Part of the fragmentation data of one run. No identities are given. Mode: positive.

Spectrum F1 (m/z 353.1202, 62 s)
62.933/37; 63.897/42; 70.066/44; 72.081/54
84.081/74; 86.097/41; 120.081/99; 129.983/42
139.076/120; 157.086/92; 160.087/37; 177.103/79
181.784/41; 181.853/36; 188.073/39; 305.676/53
308.901/53; 315.134/44; 319.890/42; 353.121/1000

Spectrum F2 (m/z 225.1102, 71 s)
71.049/126; 81.070/83; 93.070/78; 95.049/171
99.044/136; 107.086/111; 109.065/163; 109.101/94
111.081/88; 121.065/83; 121.101/111; 123.081/135
139.112/129; 147.117/95; 149.096/159; 151.076/103
165.091/103; 166.123/169; 167.126/78; 184.970/77
207.100/89; 225.110/1000

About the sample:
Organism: Homo sapiens
MS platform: Q Exactive
Study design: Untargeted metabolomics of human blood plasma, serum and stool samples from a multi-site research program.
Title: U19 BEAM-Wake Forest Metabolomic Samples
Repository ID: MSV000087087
